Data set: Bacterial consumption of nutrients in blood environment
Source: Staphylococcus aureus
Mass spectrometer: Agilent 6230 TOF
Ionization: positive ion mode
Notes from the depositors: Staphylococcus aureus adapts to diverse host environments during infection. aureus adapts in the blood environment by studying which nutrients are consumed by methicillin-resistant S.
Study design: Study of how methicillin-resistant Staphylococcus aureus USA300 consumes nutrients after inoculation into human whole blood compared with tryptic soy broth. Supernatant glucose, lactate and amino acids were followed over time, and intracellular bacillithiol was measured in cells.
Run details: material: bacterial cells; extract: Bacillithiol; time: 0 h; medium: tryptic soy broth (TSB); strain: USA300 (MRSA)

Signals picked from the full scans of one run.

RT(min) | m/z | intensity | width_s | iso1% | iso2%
22.67 | 235.119 | 2.0e4 | 58 | - | -
22.67 | 200.007 | 1.8e4 | 54 | - | -
22.67 | 216.081 | 1.0e4 | 10 | - | -
22.69 | 279.128 | 1.5e4 | 7 | - | -
22.69 | 297.156 | 1.4e4 | 8 | - | -
22.69 | 236.111 | 1.2e4 | 6 | - | -
22.69 | 192.118 | 8.2e3 | 18 | - | -
22.69 | 256.121 | 7.2e3 | 8 | - | -
22.71 | 322.186 | 2.0e4 | 46 | - | -
22.72 | 218.052 | 7.8e3 | 23 | - | -
22.74 | 246.066 | 2.5e4 | 21 | - | -
22.74 | 268.128 | 1.1e4 | 73 | - | -
22.74 | 276.081 | 1.1e4 | 9 | - | -
22.74 | 224.107 | 9.8e3 | 18 | - | -
22.76 | 321.025 | 8.4e3 | 57 | - | -
22.76 | 369.199 | 7.3e3 | 12 | - | -
22.77 | 246.123 | 1.5e4 | 21 | - | -
22.77 | 248.155 | 8.6e3 | 58 | - | -
22.77 | 381.206 | 7.4e3 | 6 | - | -
22.79 | 248.081 | 1.4e4 | 10 | - | -
22.79 | 345.013 | 7.9e3 | 21 | - | -
22.81 | 287.092 | 1.1e4 | 25 | - | -
22.81 | 316.978 | 8.3e3 | 29 | - | -
22.82 | 315.030 | 1.2e4 | 28 | - | -
22.82 | 319.141 | 8.5e3 | 97 | - | -
22.84 | 233.085 | 1.8e4 | 5 | - | -
22.84 | 159.004 | 1.5e4 | 16 | - | -
22.89 | 132.083 | 2.2e4 | 70 | - | -
22.89 | 145.008 | 7.6e3 | 63 | - | -
22.91 | 322.184 | 1.9e4 | 17 | - | -
22.91 | 281.145 | 1.5e4 | 16 | - | -
22.91 | 277.132 | 1.4e4 | 26 | - | -
22.91 | 307.131 | 1.4e4 | 119 | - | -
22.91 | 142.070 | 1.1e4 | 31 | - | -
22.91 | 254.117 | 9.2e3 | 24 | - | -
22.91 | 151.127 | 8.7e3 | 20 | - | -
22.94 | 172.087 | 1.2e4 | 57 | - | -
22.94 | 199.126 | 8.5e3 | 42 | - | -
22.94 | 126.566 | 7.2e3 | 88 | - | -
22.96 | 268.127 | 1.2e4 | 67 | - | -
